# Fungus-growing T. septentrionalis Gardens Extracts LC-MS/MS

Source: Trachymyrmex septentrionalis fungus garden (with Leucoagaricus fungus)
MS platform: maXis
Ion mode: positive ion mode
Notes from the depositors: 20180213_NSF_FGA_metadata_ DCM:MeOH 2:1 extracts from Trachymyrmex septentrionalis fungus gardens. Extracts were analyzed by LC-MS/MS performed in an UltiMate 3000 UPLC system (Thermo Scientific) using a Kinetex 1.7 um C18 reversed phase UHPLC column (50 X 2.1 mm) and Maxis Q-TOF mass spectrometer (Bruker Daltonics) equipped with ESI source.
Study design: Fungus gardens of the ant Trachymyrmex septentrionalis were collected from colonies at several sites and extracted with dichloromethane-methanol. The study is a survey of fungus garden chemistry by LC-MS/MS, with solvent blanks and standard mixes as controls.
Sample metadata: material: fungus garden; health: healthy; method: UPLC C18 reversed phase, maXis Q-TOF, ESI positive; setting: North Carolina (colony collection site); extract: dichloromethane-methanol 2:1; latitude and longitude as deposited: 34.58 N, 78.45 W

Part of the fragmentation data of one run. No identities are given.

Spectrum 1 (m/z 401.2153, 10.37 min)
strong (>30%): 115.9607 246.1023 248.0779 325.1548 352.6782 353.1730 353.6850
medium (5-30%): 330.0020 339.9889 365.6857

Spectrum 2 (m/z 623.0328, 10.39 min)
strong (>30%): 393.9695 540.0060 623.0369
medium (5-30%): 142.9356 333.9458 475.9991 477.9910 541.0110 558.0157 559.0166

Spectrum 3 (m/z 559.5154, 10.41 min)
strong (>30%): 559.5106
medium (5-30%): 320.0980 530.4367
weak (<5%): 309.0270 350.9742 471.4240 493.2088 501.2632 514.2737 517.1913

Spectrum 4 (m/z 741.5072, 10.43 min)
strong (>30%): 741.5075
medium (5-30%): 148.9826 317.2049 347.1836 394.9514 481.3182 643.7191 682.5643 685.4446 739.7197

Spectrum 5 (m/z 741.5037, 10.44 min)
strong (>30%): 741.5024
medium (5-30%): 110.1061 139.1097 185.0805 195.0053 196.1021 370.2493 521.4324 551.3331 611.4584

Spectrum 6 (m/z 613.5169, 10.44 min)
strong (>30%): 335.2203
medium (5-30%): 133.0660 219.1249 255.1456 332.1872 333.2093 336.2230 389.9738 525.4933 553.2560

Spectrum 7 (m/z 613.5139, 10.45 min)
strong (>30%): 335.2169
medium (5-30%): 235.1746 241.0953 308.2935 336.2489 337.1936 339.0646 610.5186 611.4982 611.8903

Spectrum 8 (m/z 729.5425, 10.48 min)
strong (>30%): 433.3044 685.4299 729.5405
medium (5-30%): 319.2173 434.3108 686.4299 687.4469
weak (<5%): 320.2139 435.3113 711.5259

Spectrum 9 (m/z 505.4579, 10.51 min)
strong (>30%): 505.4618
medium (5-30%): 199.0228 200.9554 205.1034 279.0206 340.1324 364.9911 457.2936 459.2502 503.2794

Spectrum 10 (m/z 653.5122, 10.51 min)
strong (>30%): 653.5112
medium (5-30%): 115.9636 188.0689 239.0868 249.1614 283.2413 296.2429 331.1793 505.4763 575.4423

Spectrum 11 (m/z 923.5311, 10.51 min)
strong (>30%): 569.2167 645.2281 923.5369
medium (5-30%): 126.9959 396.1987 570.2128 641.3055 646.2219 920.6449 921.6477

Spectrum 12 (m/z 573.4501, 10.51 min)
strong (>30%): 505.4561 506.4646 507.4679
medium (5-30%): 115.9621 149.1266 181.0137 502.3854 523.5745 570.7209 571.5091

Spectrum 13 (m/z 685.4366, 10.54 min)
strong (>30%): 615.4951 685.4327
medium (5-30%): 197.0449 298.2863 336.1824 336.2330 409.2680 616.4986 654.5037 683.5562

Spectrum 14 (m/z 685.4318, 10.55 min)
strong (>30%): 615.4936 685.4298
medium (5-30%): 106.0809 203.0640 261.1634 409.2555 412.9096 505.4460 616.4932 683.5084

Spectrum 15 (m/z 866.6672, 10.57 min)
strong (>30%): 593.2641 866.6668
medium (5-30%): 179.1587 412.2502 470.1625 505.4612 592.2634 592.3046 673.8376 729.5298

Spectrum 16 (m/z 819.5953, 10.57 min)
strong (>30%): 819.5881
medium (5-30%): 226.9479 424.2224 506.4695 507.7505 707.4836 749.2772 817.5933 817.6404 817.6946

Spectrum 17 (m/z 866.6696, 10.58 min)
strong (>30%): 592.2646 593.2757 866.6653
medium (5-30%): 125.9963 249.9991 388.7242 533.2518 734.5768 791.0423 848.9086

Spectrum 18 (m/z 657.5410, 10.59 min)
strong (>30%): 379.2450
medium (5-30%): 111.0718 244.1009 251.1841 370.3597 380.2560 381.2732 416.2454
weak (<5%): 164.9168 655.5449

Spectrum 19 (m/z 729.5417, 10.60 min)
strong (>30%): 433.3086 434.3111 685.4429 729.5485
medium (5-30%): 317.2111 318.2111 319.2235 686.4484 727.5259 727.9913

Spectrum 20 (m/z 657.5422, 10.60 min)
strong (>30%): 379.2466
medium (5-30%): 305.2421 345.1292 380.2429 589.4685 657.5467
weak (<5%): 205.0750 569.3732 571.4734 655.2161

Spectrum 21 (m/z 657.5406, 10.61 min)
strong (>30%): 379.2480 380.2550
medium (5-30%): 95.0662 341.3327 344.2291 377.2209 417.2693 589.5240 655.4271 657.5414

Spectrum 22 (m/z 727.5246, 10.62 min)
strong (>30%): 317.2101 433.3039 434.3097 685.4069 685.4379
medium (5-30%): 318.2112 379.2386 449.2585 686.4012 686.4449

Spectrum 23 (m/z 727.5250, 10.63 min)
strong (>30%): 317.2092 433.3027 685.4364
medium (5-30%): 560.4469 663.5203 686.3942 686.4419 686.8047 706.5141 725.4908

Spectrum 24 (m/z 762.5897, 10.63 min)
strong (>30%): 433.3033 694.5908 762.5863
medium (5-30%): 339.2516 492.3336 539.3484 606.4743 682.2849 759.5507 760.5825

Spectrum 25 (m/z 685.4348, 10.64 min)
strong (>30%): 615.4959 685.4292
medium (5-30%): 115.9641 203.1762 271.1604 321.1432 371.2313 616.5185 617.4930 682.4924

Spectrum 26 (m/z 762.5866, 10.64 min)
strong (>30%): 762.5822
medium (5-30%): 262.1415 278.1345 311.1367 408.2110 433.3011 434.3213 650.4501 759.6080 760.6021

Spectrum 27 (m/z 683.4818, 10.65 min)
strong (>30%): 615.4918
medium (5-30%): 147.0468 151.1060 265.2428 284.1497 359.2613 561.2210 616.5048 617.5013 681.5699

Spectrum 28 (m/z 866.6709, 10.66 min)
strong (>30%): 592.2582 593.2765 866.6646
medium (5-30%): 140.0729 347.2218 447.9576 593.3477 593.5553 727.5088 739.4244

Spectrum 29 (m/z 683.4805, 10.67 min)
strong (>30%): 615.4962
medium (5-30%): 338.2886 377.1205 417.3829 562.2507 591.4766 616.4872 616.5110 681.6191 681.7960

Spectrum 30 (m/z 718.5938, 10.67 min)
strong (>30%): 718.5944
medium (5-30%): 117.9610 221.1574 241.2617 381.0022 461.2220 521.9358 526.1629 606.4260 619.4829

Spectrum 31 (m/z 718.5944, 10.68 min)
strong (>30%): 718.5974
medium (5-30%): 160.0824 194.9972 352.2549 437.2101 616.4875
weak (<5%): 362.2262 433.3401 461.1917 465.1838

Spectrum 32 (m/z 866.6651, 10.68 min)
strong (>30%): 593.2765 866.6686
medium (5-30%): 525.2427 547.2339 592.2693 592.3137 862.6447 863.5735 863.6859 864.6284

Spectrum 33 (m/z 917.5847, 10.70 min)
strong (>30%): 551.2653 580.2663 591.2505 592.2651 639.2850 640.2753 678.2813 917.5807
medium (5-30%): 579.2678 915.6764

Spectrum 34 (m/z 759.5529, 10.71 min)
strong (>30%): 349.2360 433.3064 759.5540
medium (5-30%): 125.0868 336.2239 350.2485 434.3195 494.3486 650.4757 757.5616

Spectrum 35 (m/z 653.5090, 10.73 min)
strong (>30%): 653.5078
medium (5-30%): 203.0651 235.0750 254.2053 255.1247 286.2772 335.0948 363.2586 650.4996 651.4592

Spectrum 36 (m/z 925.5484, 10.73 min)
strong (>30%): 569.2177 628.2670 925.5461
medium (5-30%): 161.1290 278.2125 316.0967 537.2345 569.2459 645.2144 923.6222

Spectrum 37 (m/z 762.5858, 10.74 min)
strong (>30%): 759.5540 762.5825
medium (5-30%): 349.2296 362.1864 433.3040 433.3376 434.3156 464.2527 650.4460 760.5497

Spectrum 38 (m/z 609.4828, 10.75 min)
strong (>30%): 301.2090 353.2387
medium (5-30%): 189.0555 210.1078 353.4018 355.2476 358.0851 527.9842 545.9512 549.2589

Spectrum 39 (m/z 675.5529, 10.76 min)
strong (>30%): 675.5568
medium (5-30%): 156.9924 195.9295 235.1269 301.2102 353.2346 609.4745
weak (<5%): 175.1468 287.2717 323.1876

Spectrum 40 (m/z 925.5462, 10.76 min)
strong (>30%): 925.5538
medium (5-30%): 537.2271 541.2319 542.2227 570.2274 597.2436 627.2554 628.2812 629.3049 907.5526

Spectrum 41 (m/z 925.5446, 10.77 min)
strong (>30%): 542.2217 627.2558 628.2709 629.2800 925.5355
medium (5-30%): 527.1933 582.3440 667.7348 869.6583 907.5259

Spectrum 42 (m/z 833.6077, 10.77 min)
strong (>30%): 831.5957 833.6029
medium (5-30%): 239.0873 267.0883 295.1039 341.0258 350.2244 355.0720 415.0394 720.4943

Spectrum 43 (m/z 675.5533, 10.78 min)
strong (>30%): 675.5540
medium (5-30%): 673.5193
weak (<5%): 95.0880 125.1289 181.0921 210.9944 211.0621 301.2115 357.1921 504.4600

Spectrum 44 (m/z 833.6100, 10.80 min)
strong (>30%): 833.6160
medium (5-30%): 239.0939 240.0985 267.0890 281.0386 285.0901 631.5684 697.5323 830.5732 831.6342

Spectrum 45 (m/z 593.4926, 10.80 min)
strong (>30%): 315.1901
medium (5-30%): 146.9982 195.1292 199.2268 316.1934 470.4172 591.4979
weak (<5%): 426.1696 590.5780 591.4001

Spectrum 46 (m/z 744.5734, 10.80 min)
strong (>30%): 676.5926 677.5901
medium (5-30%): 195.0041 261.2270 410.2407 669.3707 676.8254 677.8470 678.5988 730.4207

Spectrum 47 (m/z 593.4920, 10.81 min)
strong (>30%): 315.1926 316.1992
medium (5-30%): 108.0505 241.0019 317.1984 405.3992 521.4519 533.2695 590.7140 591.4402

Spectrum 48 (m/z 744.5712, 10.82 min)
strong (>30%): 676.5831 677.5828
medium (5-30%): 118.9670 251.1097 360.2480 427.3482 506.4647 673.5038 678.5979 741.6558

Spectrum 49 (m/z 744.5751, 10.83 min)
strong (>30%): 676.5861 677.5962
medium (5-30%): 195.0003 349.2052 489.1301 676.6916 678.5858 678.6376 741.4860 742.5027

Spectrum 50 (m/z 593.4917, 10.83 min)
strong (>30%): 315.1890
medium (5-30%): 115.9585 215.0368 226.2585 316.2015 318.2064 349.2063 546.2126 591.5149 593.4888

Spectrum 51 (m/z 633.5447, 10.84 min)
strong (>30%): 633.5410
medium (5-30%): 123.0903 156.1397 233.1197 268.1449 357.2108 387.2883 465.3932 494.9858 561.3077

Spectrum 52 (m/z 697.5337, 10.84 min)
strong (>30%): 239.1272 317.1658 697.5362
medium (5-30%): 203.1077 243.9698 318.1802 419.2439 531.3478 575.5012 597.4863

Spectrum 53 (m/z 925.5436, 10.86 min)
strong (>30%): 683.2856 684.2843 925.5448
medium (5-30%): 542.2352 628.2748 682.3017 685.2656 822.5732 907.5894 909.5558

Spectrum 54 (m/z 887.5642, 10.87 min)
strong (>30%): 887.5704
medium (5-30%): 533.2614 592.2742 593.2749 594.2747 741.5030 759.0140 827.5251 885.5549 885.6304

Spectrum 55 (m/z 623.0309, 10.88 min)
strong (>30%): 347.2155 477.9790 540.0048
medium (5-30%): 125.9921 246.9879 393.9672 433.9751 456.0062 541.0090 620.1774

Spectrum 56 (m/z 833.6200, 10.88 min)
strong (>30%): 831.5915 833.6090
medium (5-30%): 222.0835 267.0831 268.0992 285.0982 389.2733 415.0752 773.5704 773.6033

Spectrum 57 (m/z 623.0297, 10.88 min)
strong (>30%): 347.2174 393.9677 475.9912 477.9901 540.0039 623.0298
medium (5-30%): 290.9239 415.9687 539.9308 558.0281

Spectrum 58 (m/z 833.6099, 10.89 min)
strong (>30%): 267.0854 831.6173 833.6159
medium (5-30%): 151.0709 193.0852 265.0734 268.0903 269.0910 549.3199 769.5018

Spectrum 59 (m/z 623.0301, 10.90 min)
strong (>30%): 347.2198 477.9822 540.0090 623.0370
medium (5-30%): 289.9389 327.9484 393.9651 415.9599 455.9834 558.0013

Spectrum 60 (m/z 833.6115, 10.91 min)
strong (>30%): 249.0717 833.6035
medium (5-30%): 115.1145 221.0694 267.0826 285.0950 721.4954 721.5559 794.9496 831.5724

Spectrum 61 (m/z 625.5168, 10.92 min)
strong (>30%): 347.2190 622.0380
medium (5-30%): 270.9774 348.2168 455.9803 476.0083 540.0180 623.0206 623.5250 625.5090

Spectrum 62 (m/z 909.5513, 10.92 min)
strong (>30%): 909.5498
medium (5-30%): 421.2301 539.2399 540.2647 555.2424 905.6070
weak (<5%): 519.3602 601.2659 662.3054 848.9731

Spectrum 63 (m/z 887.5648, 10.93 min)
strong (>30%): 887.5652
weak (<5%): 516.2449 533.2474 565.3026 575.2646 592.2681 593.2620 594.2828 827.5524 828.5361

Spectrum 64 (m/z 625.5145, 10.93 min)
strong (>30%): 347.2125 622.0165
medium (5-30%): 235.1258 348.2302 349.2184 539.9929 558.0186 623.0247 623.9944
weak (<5%): 413.9695

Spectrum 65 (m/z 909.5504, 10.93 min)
strong (>30%): 909.5510
medium (5-30%): 131.0325 359.0278 429.1215 430.0974 507.1548 539.2341 539.2542 540.2377 872.6255

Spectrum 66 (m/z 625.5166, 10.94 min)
strong (>30%): 347.2153 622.0263
medium (5-30%): 315.1931 348.2221 349.2266 540.0080 622.0879 623.0304
weak (<5%): 351.9562 438.9485

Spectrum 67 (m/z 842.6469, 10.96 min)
strong (>30%): 503.2394 565.2488 566.2499 566.2748 600.8713 839.9936 840.6288
medium (5-30%): 304.1983 494.3495 521.1683

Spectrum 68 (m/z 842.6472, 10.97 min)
strong (>30%): 503.2470 840.6115 842.6456
medium (5-30%): 121.1011 264.0314 475.9544 521.2278 565.2435 566.2542 730.5304

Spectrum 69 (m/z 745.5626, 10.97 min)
strong (>30%): 745.5593
medium (5-30%): 97.0774 157.0420 321.2441 401.2036 419.2299 488.9689 633.4384 676.5942 743.5213

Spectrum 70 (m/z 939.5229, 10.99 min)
strong (>30%): 491.2506 535.2319 536.2380 539.2072 557.2351 617.2251 813.5251 813.5667 814.5577 835.5259

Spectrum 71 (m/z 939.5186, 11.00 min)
strong (>30%): 513.2209 535.2292 536.2436 661.2269 813.5236 814.5285 939.5252
medium (5-30%): 491.2428 662.2222 835.5129

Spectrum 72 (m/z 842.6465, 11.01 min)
strong (>30%): 840.6309 842.6442
medium (5-30%): 189.0059 217.0969 477.3097 729.4959 730.5261 731.5154 734.5654 839.6116

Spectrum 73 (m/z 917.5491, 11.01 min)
strong (>30%): 552.2380 579.2230 621.2258 639.2433 640.2448 899.5160 917.5502
medium (5-30%): 517.2091 553.2483 579.2543

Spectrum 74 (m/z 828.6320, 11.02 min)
strong (>30%): 391.2794 828.6205
medium (5-30%): 189.0858 207.1302 222.1609 378.2940 392.2824 575.4239 761.5670 765.6089

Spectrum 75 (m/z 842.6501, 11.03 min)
strong (>30%): 840.6423 842.6559
medium (5-30%): 503.2406 659.5029 674.7821 730.5179 731.5412 805.4614 816.9036 839.5942

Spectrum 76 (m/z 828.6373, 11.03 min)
strong (>30%): 391.2876 828.6345
medium (5-30%): 240.0819 302.0726 320.1298 378.2701 392.2706 475.3214 575.4332 762.6213

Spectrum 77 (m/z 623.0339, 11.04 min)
strong (>30%): 539.9938 558.0188 623.0294
medium (5-30%): 128.0896 347.2123 393.9698 438.2748 455.9890 476.0015 477.9717

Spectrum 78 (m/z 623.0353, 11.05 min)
strong (>30%): 248.9794 413.9713 455.9946 477.9851 540.0073 558.0260 623.0356
medium (5-30%): 125.9977 250.9190 498.0133

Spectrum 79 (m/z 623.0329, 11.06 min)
strong (>30%): 540.0140 623.0352
medium (5-30%): 135.9728 331.9573 351.9735 393.9713 413.9777 475.9865 477.9871 558.0401

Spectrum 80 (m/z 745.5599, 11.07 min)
strong (>30%): 745.5687
medium (5-30%): 164.9278 521.3106 523.3265 633.4417 634.4539 635.4576 636.4625 676.5228 743.5472

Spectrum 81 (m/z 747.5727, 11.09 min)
strong (>30%): 635.4482 636.4493 745.5695
medium (5-30%): 320.2343 351.1881 521.3085 524.3207 524.3481 633.4169 633.4615

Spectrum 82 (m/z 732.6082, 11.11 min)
strong (>30%): 335.2160 732.6057
medium (5-30%): 109.1010 117.9594 188.0685 313.0107 317.2062 336.2298 598.3063 663.5017

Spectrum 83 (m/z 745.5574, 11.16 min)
strong (>30%): 745.5564
medium (5-30%): 113.9665 521.3058 523.3162 633.4412 634.4313 635.4604 636.4395 725.4886 727.5729

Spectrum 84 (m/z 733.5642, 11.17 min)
strong (>30%): 733.5610
medium (5-30%): 255.1998 295.1910 335.2110 403.0005 439.3838 505.3464 561.4121 731.5508 731.5940

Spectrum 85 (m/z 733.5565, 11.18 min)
strong (>30%): 505.3476 733.5610
medium (5-30%): 295.1843 335.2216 439.3621 483.3857 506.3335 559.7496 561.4196 731.5912

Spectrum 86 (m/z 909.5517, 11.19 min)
strong (>30%): 907.5232 909.5557
medium (5-30%): 115.1154 317.2209 388.2076 478.1807 553.2021 633.0910 827.5965 861.5165

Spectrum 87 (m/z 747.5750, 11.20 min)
strong (>30%): 745.5596 747.5688
medium (5-30%): 409.1960 521.2932 633.4249 634.4349 635.4398 637.4418
weak (<5%): 523.3391 636.4510

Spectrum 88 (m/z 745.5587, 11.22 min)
strong (>30%): 745.5552
medium (5-30%): 521.3066 633.4265 634.4457 635.4412 743.5488
weak (<5%): 228.0567 301.8987 349.1853 409.1919

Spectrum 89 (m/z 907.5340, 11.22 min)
strong (>30%): 907.5444
medium (5-30%): 217.0910 352.0406 565.2625 567.2143 598.2480 609.2069 625.2838 648.3279 905.6055

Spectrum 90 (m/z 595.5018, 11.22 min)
strong (>30%): 317.2065
medium (5-30%): 312.3191 318.2065 319.2314 376.9851 423.4810 505.2128 535.3080 579.3957 593.4781

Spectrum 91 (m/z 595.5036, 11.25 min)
strong (>30%): 317.2047
medium (5-30%): 105.0665 181.0766 189.0021 264.2690 283.2555 310.3238 318.2127 319.2185 460.2716

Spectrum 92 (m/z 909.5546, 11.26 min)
strong (>30%): 907.5350 909.5562
medium (5-30%): 439.0270 453.2831 633.2245 647.3950 763.0653 845.3818 907.7618 907.9225

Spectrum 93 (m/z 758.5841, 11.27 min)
strong (>30%): 690.6023 691.6027
medium (5-30%): 137.1296 262.2258 279.2011 321.2361 575.4271 692.6108 756.5723 757.0053

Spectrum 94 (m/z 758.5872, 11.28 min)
strong (>30%): 690.6000
medium (5-30%): 267.1254 334.2146 349.2378 352.1831 576.4097 691.6074 692.6053 712.5869 756.4756

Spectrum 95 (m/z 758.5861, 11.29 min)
strong (>30%): 690.5938 691.5982
medium (5-30%): 161.0957 261.1785 365.1949 576.4548 692.6172 755.5952 756.6359 756.9875

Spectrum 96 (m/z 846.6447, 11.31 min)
strong (>30%): 846.6382
medium (5-30%): 117.9564 129.9896 269.0793 381.2091 734.5179 842.6736 844.0632 844.5500 845.0035

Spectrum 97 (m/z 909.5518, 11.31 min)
strong (>30%): 907.5507 909.5510
medium (5-30%): 316.1440 343.0154 503.2394 577.3109 629.4943 645.0583 697.6274 803.9965

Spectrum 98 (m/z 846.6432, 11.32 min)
strong (>30%): 846.6463
medium (5-30%): 158.9890 266.0556 369.1532 671.5208 816.9064 822.5804 843.4538 843.5547 844.0405

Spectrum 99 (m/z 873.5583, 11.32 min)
strong (>30%): 535.2451 593.2737 594.2490 595.2516 596.2520 873.5509
medium (5-30%): 155.0642 481.3152 507.9450 855.2496

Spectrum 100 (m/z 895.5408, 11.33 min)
strong (>30%): 541.2239
medium (5-30%): 95.0847 137.1298 495.0146 542.2242 543.2206 572.2388 617.2332 618.2438 895.5352
